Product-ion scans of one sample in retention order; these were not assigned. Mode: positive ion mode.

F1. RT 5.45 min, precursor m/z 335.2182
m/e:
105.0705 107.0832 119.0794 135.1103 140.1095 144.0923 147.0824 171.1216 185.1399 195.1022 204.1465 247.0842 277.2250 278.1507 278.1854 294.2389 305.2242 335.2166
RA:
9 11 8 7 10 7 10 10 8 21 8 9 19 8 29 16 36 100

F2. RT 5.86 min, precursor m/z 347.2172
m/e:
97.0629 105.0736 107.0835 119.0821 133.0688 133.1001 143.0856 145.0615 145.1040 149.1353 155.0839 159.0766 177.1257 185.0904 191.1044 243.2101 261.2102 347.2176
RA:
5 8 9 7 6 14 6 7 8 6 11 6 8 7 5 6 6 100

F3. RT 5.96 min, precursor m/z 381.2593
m/e:
193.1197 209.1147 210.1177 247.1297 279.1542 280.1652 295.1556 363.2393 379.1378 379.2428 381.2594
RA:
2 10 3 2 14 3 2 2 2 95 100

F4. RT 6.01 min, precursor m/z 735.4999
m/e:
184.0718 279.1555 349.2328 377.2223 378.2590 379.2435 380.2470 381.2592 382.2625 407.2741 411.2342
RA:
4 3 3 2 2 100 21 82 12 4 9

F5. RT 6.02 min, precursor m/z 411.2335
m/e:
119.0837 131.0882 133.1001 161.1299 185.1338 189.1697 207.1261 209.1099 225.1104 226.1131 269.1342 270.1371 283.1531 335.2210 393.2657 409.2224 409.2511 411.2349
RA:
2 2 2 2 2 2 2 3 24 3 30 5 7 3 5 3 3 100

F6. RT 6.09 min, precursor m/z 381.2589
m/e:
119.0867 133.0627 137.0983 158.0798 175.1106 197.1203 206.1272 225.1068 226.1137 235.0924 259.1164 279.1443 293.1779 335.1712 348.2207 363.2528 379.2419 381.2587
RA:
3 2 2 3 10 4 4 8 2 4 2 2 6 2 2 10 25 100

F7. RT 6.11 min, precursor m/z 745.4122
m/e:
377.2642 378.2682 569.3796 570.3831 571.3857 745.4117
RA:
44 10 100 33 7 7

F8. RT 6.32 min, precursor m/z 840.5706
m/e:
146.9812 341.3033 342.3078 487.2770 488.2804 489.2851 546.3508 547.3542 548.3571
RA:
26 16 3 64 16 3 100 28 5

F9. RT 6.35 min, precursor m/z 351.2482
m/e:
107.0792 109.0999 119.0859 133.1047 138.0544 164.1013 204.1247 209.1168 219.1215 321.2513 349.2329 351.2480
RA:
1 1 1 1 1 1 1 1 1 1 34 100

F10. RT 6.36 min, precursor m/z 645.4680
m/e:
317.2055 318.2126 349.2334 350.2354 351.2488 352.2519 353.2580
RA:
16 3 18 4 100 20 5

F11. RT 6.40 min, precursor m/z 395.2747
m/e:
125.0610 131.0801 162.1260 196.1235 197.1063 207.1417 209.1220 219.1423 283.1498 332.2289 333.2354 344.2255 362.2078 362.2357 362.2687 376.2645 377.2507 395.2739
RA:
4 4 5 4 3 7 6 7 6 5 8 11 5 4 4 4 5 100

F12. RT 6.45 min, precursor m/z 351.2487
m/e:
143.0677 176.1071 186.0906 190.1244 196.1486 205.1151 223.1333 237.1440 251.1591 252.1634 260.2050 265.1728 278.2492 310.2708 320.1949 321.2512 349.2311 351.2488
RA:
1 2 3 3 3 1 3 6 5 2 1 2 3 5 1 2 15 100

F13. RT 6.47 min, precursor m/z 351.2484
m/e:
131.0823 191.1517 193.0821 209.1147 223.0750 223.1301 224.1342 237.1451 238.1458 251.1567 265.1747 276.2302 278.2477 279.1807 310.2696 321.2535 349.2336 351.2479
RA:
1 1 1 3 1 8 2 7 1 5 1 1 2 1 4 2 10 100

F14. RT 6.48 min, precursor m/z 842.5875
m/e:
104.1072 105.1091 146.9826 184.0703 341.3054 351.2517 371.2965 462.2594 485.2706 487.2777 488.2817 489.2827 511.3348 546.3518 547.3556 548.3598
RA:
29 2 5 2 3 5 3 4 2 86 20 4 2 100 31 5

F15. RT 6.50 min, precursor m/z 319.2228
m/e:
95.0838 105.0678 128.0665 131.0860 163.1192 169.1023 171.1167 173.1315 177.0904 211.1487 217.1941 257.2221 261.2336 262.2145 289.2260 290.2017 317.1810 319.2210
RA:
7 14 7 12 7 9 7 10 25 7 7 7 7 10 7 12 6 100

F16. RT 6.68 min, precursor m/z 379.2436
m/e:
105.0673 121.0844 134.1036 159.0615 161.0948 161.1299 184.0766 203.1467 209.1157 223.0741 223.1171 253.1973 265.1414 346.2314 347.2031 348.2057 377.2260 379.2445
RA:
2 1 1 1 1 1 1 1 3 1 1 1 1 4 2 1 9 100

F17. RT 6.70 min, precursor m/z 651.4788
m/e:
109.0276 167.0690 184.0720 195.0980 225.1098 305.2098 306.2118 335.2171 337.2343 338.2381 339.2383 350.2349 351.2482 352.2368 367.1854 367.2453 379.2422 649.4468
RA:
3 8 12 3 2 7 3 7 100 26 5 3 15 3 2 12 3 2

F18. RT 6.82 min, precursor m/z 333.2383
m/e:
107.0884 109.1013 123.1068 135.1187 145.1037 155.1101 160.0426 173.1072 177.1295 187.1451 205.0389 215.0963 221.1078 235.0857 239.1069 241.1099 331.2134 333.2369
RA:
3 3 4 4 4 3 4 3 3 3 3 3 3 3 3 3 5 100

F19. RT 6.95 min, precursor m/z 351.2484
m/e:
119.0877 133.0994 161.0672 184.0736 209.1128 303.1893 349.2337 351.2477
RA:
2 1 2 2 3 3 72 100

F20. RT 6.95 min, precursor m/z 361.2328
m/e:
95.0777 107.0852 109.0975 121.1016 125.0961 133.1007 135.1177 145.0833 145.0999 149.0968 168.1471 209.1153 261.2018 261.2250 279.2295 280.2332 359.2257 361.2328
RA:
1 1 1 2 1 1 1 1 1 1 1 1 1 1 2 1 1 100

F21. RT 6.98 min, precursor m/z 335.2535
m/e:
107.0872 109.0792 109.0985 123.1146 131.0812 145.1040 149.0913 157.1069 161.1409 162.0521 192.1033 217.0022 274.1859 275.2058 302.2018 317.1858 333.2378 335.2516
RA:
6 3 6 4 4 6 3 4 3 4 4 4 3 4 5 3 6 100

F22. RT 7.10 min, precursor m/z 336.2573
m/e:
95.0863 147.1152 148.0719 149.0970 151.1095 178.1372 180.1488 181.1547 192.1502 217.1590 218.1677 219.1684 274.2268 275.2304 302.2213 303.2397 334.2265 336.2555
RA:
6 5 4 5 7 5 59 10 23 15 64 9 100 30 23 9 11 16

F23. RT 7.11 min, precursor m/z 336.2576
m/e:
151.1123 178.1274 180.1080 180.1481 181.1507 188.1222 192.1491 193.1456 217.1608 218.1129 218.1632 219.1675 274.2272 275.2300 302.2237 303.2263 334.2495 336.2601
RA:
5 5 5 68 8 6 19 8 15 4 74 13 100 19 20 5 10 13

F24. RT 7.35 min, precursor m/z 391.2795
m/e:
109.0608 109.1040 123.1177 131.0841 149.0925 149.1325 161.1282 251.0453 257.2242 261.2217 300.2360 321.2535 325.2016 330.2414 332.2277 360.2443 389.2605 391.2804
RA:
5 4 5 5 4 5 6 6 5 9 4 4 6 4 4 4 7 100

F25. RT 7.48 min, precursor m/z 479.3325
m/e:
135.1153 177.1274 197.0737 209.0785 209.1115 211.0835 263.1615 333.2336 351.2502 362.2306 363.2491 364.2505 365.2532 476.2844 476.3363 477.2656 477.3348 479.3272
RA:
5 3 6 4 41 5 25 3 5 3 100 20 5 4 23 4 14 24

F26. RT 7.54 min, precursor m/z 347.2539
m/e:
95.0455 109.0987 117.0159 119.0071 119.0876 121.1023 135.1176 137.0985 139.0806 147.1161 149.1025 159.1181 162.1243 187.0939 191.1442 234.1752 288.2455 347.2526
RA:
4 6 5 5 6 7 4 5 4 4 6 4 4 5 4 4 5 100

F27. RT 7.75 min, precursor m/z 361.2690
m/e:
109.0992 149.0226 149.1316 180.1525 181.1574 184.0714 185.0744 192.1537 206.1686 208.1817 218.1241 218.1658 246.1716 264.2660 302.2590 303.2483 330.2580 331.2574
RA:
8 10 7 15 9 63 9 29 8 13 11 54 15 32 100 12 36 13

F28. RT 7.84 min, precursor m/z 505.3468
m/e:
184.0766 211.0933 212.0921 213.0760 225.0709 225.1096 226.1123 227.1171 275.1200 317.2426 349.2351 472.3372 474.3379 502.3647 502.4873 503.3445 503.3855 505.3490
RA:
3 100 10 5 9 95 16 3 3 7 3 9 3 4 3 9 4 22

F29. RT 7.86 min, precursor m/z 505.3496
m/e:
149.1326 209.0736 211.0939 212.0953 213.0831 225.1100 226.1132 317.2467 318.2452 474.3626 502.3590 503.3668 505.3445
RA:
2 2 100 7 5 52 3 5 3 3 2 7 13

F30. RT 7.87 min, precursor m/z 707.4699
m/e:
125.0017 184.0729 185.0758 209.1133 210.1202 265.1389 266.1440 295.1479 349.2312 365.2617 366.2327 366.2747 381.2249 704.4903 704.5706 705.4111 705.4678 707.4716
RA:
3 100 4 49 5 29 3 3 4 9 3 3 3 4 4 4 11 6

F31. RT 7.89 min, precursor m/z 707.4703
m/e:
184.0737 185.0737 195.0941 209.1151 210.1203 251.1308 265.1425 266.1436 333.2365 347.2145 365.2191 365.2650 381.2114 431.2758 704.4931 705.4572 707.4780
RA:
100 4 2 29 4 2 28 5 2 2 3 7 2 2 3 8 8

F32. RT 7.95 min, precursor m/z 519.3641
m/e:
126.0240 165.0876 184.0745 195.0996 208.0648 227.0871 235.1281 236.1371 291.1894 292.1942 305.2002 333.2409 335.2565 337.2540 365.2386 459.2616 517.3527 519.3666
RA:
7 17 17 7 7 10 61 8 21 7 6 6 5 11 5 5 19 100

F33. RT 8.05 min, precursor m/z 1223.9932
m/e:
423.3205 424.3237 425.3269 441.3310 442.3344 823.6551 824.6593
RA:
100 30 4 27 8 9 5

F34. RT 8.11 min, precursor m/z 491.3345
m/e:
109.0672 184.0457 184.0752 197.0784 198.0789 211.0935 217.1904 225.1087 226.1133 227.1148 264.2654 289.1997 317.2386 333.2385 488.3087 488.3440 489.3119 489.3530
RA:
3 3 4 100 6 24 2 92 15 3 2 3 4 4 2 3 5 5

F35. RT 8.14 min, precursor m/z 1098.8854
m/e:
209.1184 437.2802 496.3554 497.3583 498.3589 1098.8883
RA:
3 2 100 34 11 19

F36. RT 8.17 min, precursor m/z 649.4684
m/e:
193.0840 207.0996 209.1145 221.1099 235.1270 249.1499 265.1421 295.1479 296.1488 305.2062 333.2397 349.2321 351.2491 365.2218 475.3345 646.4786 647.4811 649.4695
RA:
9 23 62 38 33 10 18 65 10 21 14 31 15 21 10 22 100 37

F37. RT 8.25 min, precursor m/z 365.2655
m/e:
95.0827 97.1018 105.0736 106.0755 133.1004 143.0851 145.1028 147.1161 151.1089 159.1111 173.1320 211.1802 270.1762 289.1746 363.2496 365.2604
RA:
8 5 6 4 4 5 11 7 4 6 7 3 6 4 7 100

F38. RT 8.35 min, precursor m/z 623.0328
m/e:
287.9482 289.9442 290.9297 331.9527 351.9600 353.9583 393.9693 413.9764 415.9718 455.9879 457.9835 475.9944 477.9893 478.9875 540.0050 541.0108 558.0171 623.0322
RA:
5 7 5 12 9 6 24 14 14 20 8 24 40 5 100 13 35 99

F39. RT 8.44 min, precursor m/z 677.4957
m/e:
179.1056 184.0735 209.1149 210.1183 221.1137 235.1304 236.1335 248.1366 263.1615 265.1409 266.1415 295.1496 333.2394 335.2538 365.2276 395.2388 675.4809 677.4988
RA:
7 52 95 12 23 100 13 11 13 68 8 17 17 16 38 8 58 29

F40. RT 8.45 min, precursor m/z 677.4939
m/e:
184.0721 209.1141 210.1177 221.1163 235.1299 236.1338 248.1366 249.1452 263.1628 265.1392 266.1460 295.1525 333.2390 335.2527 365.2283 674.4673 675.4760 677.4976
RA:
40 78 10 24 100 15 14 9 10 52 9 16 13 14 28 7 33 22

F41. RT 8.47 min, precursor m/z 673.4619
m/e:
184.0721 209.1152 221.1141 235.1311 248.1408 263.1592 265.1395 295.1499 333.2374 335.2523 345.2038 361.1933 365.2300 379.1971 445.2593 671.3023 671.4480 673.4603
RA:
47 47 22 62 5 7 19 24 15 8 11 8 14 8 19 5 100 39

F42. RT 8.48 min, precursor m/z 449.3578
m/e:
95.0868 97.0971 105.0676 109.0868 167.0652 191.1431 197.1195 203.1795 261.2288 290.2483 340.2789 383.3261 388.2917 416.3150 418.3376 447.2807 447.3469 449.3619
RA:
5 3 4 4 3 3 2 3 3 3 3 3 3 4 3 3 11 100

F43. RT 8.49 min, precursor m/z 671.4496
m/e:
184.0715 209.1135 235.1294 289.1401 295.1551 331.2206 333.2444 345.1931 361.1961 362.2022 379.1909 387.2375 431.1768 431.2455 445.2517 473.2713 669.4282 671.4499
RA:
9 11 3 3 2 2 5 2 6 2 6 5 2 9 2 2 2 100

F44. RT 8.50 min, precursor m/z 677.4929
m/e:
184.0717 209.1143 210.1173 221.1132 235.1295 236.1317 248.1373 249.1447 263.1584 265.1399 295.1500 296.1524 333.2369 349.2336 365.2281 367.2420 675.4815 677.4962
RA:
22 78 10 55 100 13 18 17 13 35 78 13 24 8 35 8 18 22

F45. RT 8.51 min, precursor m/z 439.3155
m/e:
147.1185 159.0167 187.1414 222.2075 237.0601 289.2360 301.1231 315.1678 331.2852 420.3080 439.3167
RA:
2 1 2 1 1 1 1 1 1 2 100

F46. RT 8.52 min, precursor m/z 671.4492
m/e:
184.0734 209.1170 235.1295 273.1086 295.1515 333.2352 361.1980 362.1966 377.2404 379.1864 387.2438 431.2446 445.2544 653.4289 668.4739 669.4245 669.4670 671.4473
RA:
6 7 3 2 2 6 8 2 2 7 2 2 2 2 2 3 3 100

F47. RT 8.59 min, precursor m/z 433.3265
m/e:
109.0956 133.1054 147.1157 161.1287 197.0087 198.9917 213.0096 229.0034 230.0036 232.9933 245.2256 247.0123 248.0151 248.9897 263.2279 317.2414 318.2406 400.3160
RA:
8 8 12 9 15 9 13 23 11 8 10 9 10 7 8 100 21 16

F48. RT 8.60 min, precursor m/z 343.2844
m/e:
124.9987 184.0727 185.0752 250.2550 256.2643 264.2657 265.2711 341.2646
RA:
4 100 5 4 4 57 11 2

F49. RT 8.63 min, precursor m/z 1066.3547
m/e:
184.0729 185.0756 666.4867 667.4786 703.5753 704.5800 705.5433 705.5793 725.5564 726.4573 726.5550 727.5579
RA:
100 7 10 2 32 13 4 4 44 2 23 6

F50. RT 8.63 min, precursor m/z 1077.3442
m/e:
184.0734 666.3905 666.4869 667.4764 725.5568 726.5638 727.5581 808.5871
RA:
4 3 18 7 100 45 13 2

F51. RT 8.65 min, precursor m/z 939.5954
m/e:
184.0704 305.9747 542.4075 542.4683 543.4946 617.5092 625.5205 661.4016 666.4827 725.5602 726.3561 726.5526 808.5783 936.6066 937.4559 937.5629 937.6545 939.5962
RA:
1 1 1 1 1 1 1 2 3 2 1 2 2 1 1 2 1 100

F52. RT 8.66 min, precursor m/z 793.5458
m/e:
146.9801 184.0724 185.0763 186.0796 542.4910 543.4944 544.4902 666.3124 666.4832 667.3989 667.4878 668.4769 725.5536 726.4686 726.5507 727.5116 727.5588 737.5119
RA:
18 100 20 6 42 19 6 3 49 2 21 4 45 3 15 2 6 2

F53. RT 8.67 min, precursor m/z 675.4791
m/e:
184.0700 195.0975 209.1150 221.1156 225.1087 235.1272 236.1322 263.1239 264.1320 265.1378 295.1496 333.2365 363.2087 365.2286 379.2025 672.4719 673.4791 675.4762
RA:
39 13 54 55 19 61 15 15 100 28 98 38 17 25 13 14 36 66

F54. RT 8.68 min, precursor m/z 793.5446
m/e:
146.9826 164.9923 184.0268 184.0734 185.0765 186.0810 542.3743 542.4882 543.4913 544.4965 666.4811 667.3610 667.4882 668.5021 723.5595 725.5581 726.5645 727.5533
RA:
22 3 4 100 16 7 4 66 25 4 62 3 26 7 3 51 21 6

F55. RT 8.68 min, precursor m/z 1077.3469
m/e:
184.0756 542.4913 543.4902 666.4821 667.4886 668.4757 725.3678 725.4224 725.5559 726.4038 726.5580 727.5571
RA:
6 4 2 16 7 2 2 6 100 3 51 14

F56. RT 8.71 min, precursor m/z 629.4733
m/e:
151.1474 235.1319 317.2054 318.2156 321.2419 331.2207 333.2394 334.2414 335.2246 336.2286 347.2146 349.2361 351.2502 560.2637 626.4312 627.3710 627.4617 629.4752
RA:
4 5 23 10 5 6 11 4 17 4 5 37 5 9 4 4 23 100

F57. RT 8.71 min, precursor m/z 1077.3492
m/e:
184.0743 198.0932 295.1563 542.4694 542.4944 666.3809 666.4869 667.4823 668.4991 725.4096 725.5570 726.3941 726.5635 727.5630 808.5820 809.5894 1074.6843 1075.7286
RA:
6 3 2 2 3 3 16 7 2 5 100 2 46 14 6 2 4 2

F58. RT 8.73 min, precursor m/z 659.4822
m/e:
209.1152 265.1411 331.2234 333.2411 335.2470 347.2321 349.2349 351.2536 363.2183 365.2381 367.2374 371.2547 457.2922 458.2940 475.3680 643.4894 657.4695 659.4814
RA:
27 4 6 7 5 4 16 31 6 7 5 8 22 6 5 7 45 100

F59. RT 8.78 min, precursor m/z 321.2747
m/e:
95.0859 108.0625 109.0758 122.0852 132.0822 133.0863 137.1057 149.0909 163.0437 176.0833 239.1269 242.1052 319.2579 319.3094
RA:
5 7 20 3 3 4 6 3 4 3 3 4 11 100

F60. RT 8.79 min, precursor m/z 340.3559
m/e:
100.0746 102.0929 107.0826 111.1141 114.0904 121.1026 135.1142 139.1105 149.1295 177.1588 184.0717 264.2589 299.2832 303.2969 321.3132 322.3030 338.3382 340.3563
RA:
4 6 5 4 6 3 4 4 5 5 19 15 10 6 5 3 6 100

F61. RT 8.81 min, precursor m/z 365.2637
m/e:
95.0672 97.0511 105.0602 121.0990 145.1031 147.1111 149.1325 157.1107 161.1379 178.1230 187.1388 191.1845 199.1478 219.2116 227.1763 363.2144 363.2463 365.2608
RA:
4 5 6 13 10 8 8 4 6 4 5 5 5 6 6 5 5 100

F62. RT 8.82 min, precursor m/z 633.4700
m/e:
183.0624 211.0948 225.1098 319.2245 333.2359 335.2512 349.2324 350.2347 431.3453 445.3663 473.3855 475.3400 476.3398 489.3532 490.3548 630.4792 631.4845 633.4686
RA:
9 19 15 10 12 7 35 9 5 14 6 25 7 21 8 12 100 100

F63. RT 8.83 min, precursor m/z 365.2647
m/e:
114.0890 121.0099 143.1115 147.1191 158.9445 177.1638 200.1543 265.2041 271.0665 347.2924 363.2542 365.2615
RA:
4 3 4 5 4 3 3 3 4 3 11 100

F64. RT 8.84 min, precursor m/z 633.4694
m/e:
183.0612 211.0919 225.1145 319.2245 333.2355 335.2474 349.2342 350.2377 351.2314 351.2555 445.3597 473.3939 475.3378 476.3416 489.3537 630.4664 631.4888 633.4717
RA:
18 9 5 11 5 5 27 9 5 5 5 12 31 10 7 10 100 59

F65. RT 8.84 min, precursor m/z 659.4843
m/e:
209.1149 210.1173 265.1426 331.2209 333.2389 349.2390 351.2500 352.2532 363.2446 373.2723 417.2574 445.2844 457.3682 473.3606 515.3703 628.4906 657.4640 659.4847
RA:
70 8 4 22 13 4 33 7 5 10 10 5 7 5 9 5 10 100

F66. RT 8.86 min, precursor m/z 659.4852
m/e:
209.1144 210.1166 211.0968 225.1108 237.1431 331.2242 332.2242 345.2353 351.2477 373.2693 374.2734 417.2583 418.2612 457.3612 501.3561 515.3763 657.4630 659.4839
RA:
100 13 6 14 6 28 6 6 17 22 5 30 8 10 7 10 8 96

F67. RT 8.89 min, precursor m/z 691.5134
m/e:
184.0735 185.0785 209.1129 221.1147 223.1315 235.1287 236.1344 249.1444 263.1656 265.1383 309.1668 310.1736 333.2383 349.2303 379.2486 689.4702 689.4976 691.5152
RA:
100 8 23 20 23 49 9 8 9 11 69 14 10 8 21 13 13 25

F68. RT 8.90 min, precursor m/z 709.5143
m/e:
179.1036 184.0730 185.0782 209.1149 210.1179 221.1150 222.1170 223.1308 235.1306 239.1263 265.1404 266.1450 295.1521 325.1625 395.2400 396.2405 397.2535 707.5123
RA:
12 18 6 47 6 17 4 34 18 9 100 14 13 21 29 8 9 5

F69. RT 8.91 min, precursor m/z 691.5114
m/e:
184.0735 209.1150 221.1124 223.1313 235.1289 236.1303 249.1431 263.1606 265.1396 309.1656 310.1709 333.2404 349.2343 365.2245 379.2445 381.2524 689.4977 691.5120
RA:
61 50 39 25 54 7 8 8 12 100 18 14 12 6 26 6 16 20

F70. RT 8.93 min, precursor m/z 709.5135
m/e:
179.1059 184.0744 185.0747 209.1142 210.1182 221.1150 223.1305 224.1348 235.1299 239.1259 265.1401 266.1424 295.1523 325.1596 326.1642 395.2378 396.2429 397.2444
RA:
7 15 5 37 5 18 35 5 15 7 100 15 15 23 6 29 6 6

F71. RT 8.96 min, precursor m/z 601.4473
m/e:
159.0367 209.1122 318.1750 319.2009 319.2368 320.2122 347.1970 349.1520 349.2392 461.3729 470.3634 532.4568 532.4819 533.4398 533.4730 598.4301 599.4652 601.4431
RA:
3 5 3 4 6 3 7 3 7 3 3 17 18 5 5 3 7 100

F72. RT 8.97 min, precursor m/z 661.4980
m/e:
193.1183 209.1151 221.1139 235.1292 249.1477 251.1264 265.1396 279.1554 293.1708 333.2356 349.2331 350.2306 351.2511 363.2124 365.2281 417.2580 659.4868 661.5039
RA:
10 52 23 65 16 8 41 9 8 21 24 8 9 15 9 13 100 63

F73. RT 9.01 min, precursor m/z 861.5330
m/e:
146.9808 164.9910 184.0733 209.1171 235.1314 264.1326 291.2361 421.1834 421.2228 542.4874 543.4907 666.4807 667.3922 667.4901 668.4673 725.5506 726.5485 727.5399
RA:
19 7 19 7 10 7 7 7 13 70 33 100 9 49 14 99 34 10

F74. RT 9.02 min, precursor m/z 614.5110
m/e:
158.9693 209.1012 217.0963 283.2626 284.2639 285.2747 321.1483 333.1925 333.2384 334.2445 347.2199 349.2238 421.2316 544.2604 611.4070 611.4599 612.4267 614.5103
RA:
2 2 2 4 4 2 3 4 24 5 3 4 3 3 4 3 3 100

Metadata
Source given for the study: animalia
MS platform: maXis
Preparation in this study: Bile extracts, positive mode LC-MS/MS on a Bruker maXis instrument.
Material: bile
Method: positive mode LC-MS/MS, maXis
Project: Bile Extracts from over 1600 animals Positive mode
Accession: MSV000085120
